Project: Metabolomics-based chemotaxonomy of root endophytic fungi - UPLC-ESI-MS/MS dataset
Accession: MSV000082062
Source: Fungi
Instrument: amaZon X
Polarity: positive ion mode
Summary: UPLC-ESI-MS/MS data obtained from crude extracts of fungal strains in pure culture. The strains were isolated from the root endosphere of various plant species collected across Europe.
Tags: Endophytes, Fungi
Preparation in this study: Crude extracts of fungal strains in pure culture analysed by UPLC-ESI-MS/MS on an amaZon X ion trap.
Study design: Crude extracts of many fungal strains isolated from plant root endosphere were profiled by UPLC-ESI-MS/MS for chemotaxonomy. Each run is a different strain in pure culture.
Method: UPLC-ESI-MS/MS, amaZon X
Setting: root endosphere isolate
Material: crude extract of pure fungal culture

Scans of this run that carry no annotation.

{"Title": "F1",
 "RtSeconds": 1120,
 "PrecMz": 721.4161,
 "ms2": [[578.488, 542], [590.491, 365], [610.900, 450], [641.674, 469], [661.734, 589], [672.740, 537], [677.303, 876], [682.738, 999], [692.834, 512], [699.937, 387], [700.491, 481], [701.248, 538], [705.523, 956], [708.616, 482], [708.809, 387], [709.725, 477], [710.931, 891], [716.836, 529]]}

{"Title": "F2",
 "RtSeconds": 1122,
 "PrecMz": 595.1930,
 "ms2": [[496.803, 169], [537.079, 265], [540.740, 266], [563.616, 191], [565.585, 235], [575.983, 156], [576.287, 215], [577.226, 999], [578.216, 373], [582.622, 128], [584.040, 337], [586.856, 240]]}

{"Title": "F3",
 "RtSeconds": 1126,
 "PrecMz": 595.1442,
 "ms2": [[283.176, 136], [522.303, 141], [527.054, 248], [529.241, 160], [535.661, 170], [546.991, 128], [547.202, 158], [549.867, 246], [564.503, 208], [565.992, 174], [572.372, 156], [573.835, 235], [577.111, 999], [577.318, 389], [577.691, 177], [578.172, 417], [586.553, 140], [586.933, 336]]}

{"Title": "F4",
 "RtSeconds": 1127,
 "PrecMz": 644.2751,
 "ms2": [[361.888, 243], [397.022, 212], [465.084, 294], [496.897, 219], [526.355, 307], [550.949, 999], [552.911, 738], [567.260, 211], [570.960, 223], [575.649, 316], [580.554, 247], [592.506, 655], [603.161, 232], [624.241, 226], [632.618, 224], [633.930, 353], [635.177, 445], [635.406, 492]]}

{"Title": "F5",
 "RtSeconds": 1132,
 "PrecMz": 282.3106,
 "ms2": [[120.978, 110], [125.084, 67], [135.164, 179], [137.129, 83], [149.156, 185], [151.107, 83], [163.155, 255], [165.124, 113], [177.087, 147], [191.189, 190], [240.104, 56], [247.194, 999], [248.208, 102], [263.185, 104], [264.935, 106], [265.186, 582], [266.105, 120], [266.328, 71]]}

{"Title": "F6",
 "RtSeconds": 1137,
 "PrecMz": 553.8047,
 "ms2": [[345.014, 293], [345.826, 700], [346.848, 256], [361.874, 999], [362.828, 228], [364.725, 302], [365.097, 227], [366.742, 345], [369.384, 253], [398.048, 232], [399.444, 218], [440.259, 220], [454.858, 348], [493.131, 277], [493.770, 333], [523.067, 223], [523.748, 308], [525.301, 221]]}

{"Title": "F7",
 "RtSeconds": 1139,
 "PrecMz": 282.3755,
 "ms2": [[111.118, 252], [114.125, 84], [121.085, 126], [123.137, 129], [135.090, 223], [137.134, 170], [149.173, 293], [165.079, 87], [191.158, 176], [245.228, 152], [247.186, 999], [248.191, 154], [259.827, 86], [263.144, 84], [265.180, 850], [266.153, 211], [266.322, 80], [270.963, 109]]}

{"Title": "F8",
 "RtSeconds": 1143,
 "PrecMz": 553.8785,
 "ms2": [[267.056, 849], [344.959, 842], [473.710, 369], [491.442, 519], [492.309, 441], [492.862, 706], [494.336, 878], [499.083, 587], [501.683, 341], [504.365, 350], [522.680, 397], [522.871, 990], [524.053, 386], [525.619, 363], [526.183, 610], [530.459, 850], [530.900, 999], [538.522, 355]]}

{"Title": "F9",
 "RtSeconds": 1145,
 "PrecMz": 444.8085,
 "ms2": [[133.115, 381], [173.044, 687], [338.147, 571], [345.709, 381], [346.056, 416], [348.209, 918], [360.964, 707], [370.116, 393], [384.960, 874], [389.209, 281], [398.835, 753], [402.146, 383], [410.433, 293], [414.741, 277], [416.086, 831], [428.209, 350], [429.109, 999], [437.084, 365]]}

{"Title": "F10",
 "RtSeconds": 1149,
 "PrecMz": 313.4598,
 "ms2": [[109.138, 999], [123.113, 662], [152.990, 163], [165.147, 106], [197.116, 552], [201.234, 222], [221.047, 615], [227.149, 192], [229.116, 205], [238.941, 171], [240.180, 222], [243.116, 162], [257.264, 806], [263.116, 188], [266.990, 206], [267.236, 370], [307.928, 393], [311.960, 168]]}

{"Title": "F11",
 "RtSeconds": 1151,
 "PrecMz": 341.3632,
 "ms2": [[123.082, 359], [124.136, 214], [135.136, 246], [137.180, 329], [152.053, 84], [193.053, 94], [211.147, 101], [243.115, 86], [265.210, 85], [266.004, 118], [266.205, 140], [285.253, 999], [314.991, 195], [320.772, 237], [322.197, 205], [323.210, 127], [327.680, 114], [329.057, 116]]}

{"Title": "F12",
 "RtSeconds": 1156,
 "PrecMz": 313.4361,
 "ms2": [[109.079, 594], [111.142, 338], [123.143, 438], [125.990, 383], [151.049, 517], [174.116, 284], [175.052, 428], [178.928, 284], [228.053, 400], [237.210, 366], [257.162, 407], [269.146, 325], [272.803, 421], [278.210, 677], [281.117, 295], [287.147, 359], [295.206, 999], [296.866, 270]]}

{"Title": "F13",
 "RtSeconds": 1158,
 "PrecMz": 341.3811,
 "ms2": [[110.147, 390], [110.930, 587], [111.117, 633], [124.022, 237], [135.170, 657], [137.179, 893], [156.959, 200], [193.116, 711], [198.990, 381], [215.241, 253], [249.303, 295], [277.178, 230], [282.772, 429], [296.058, 645], [310.182, 426], [322.275, 999], [324.365, 290], [329.116, 277]]}
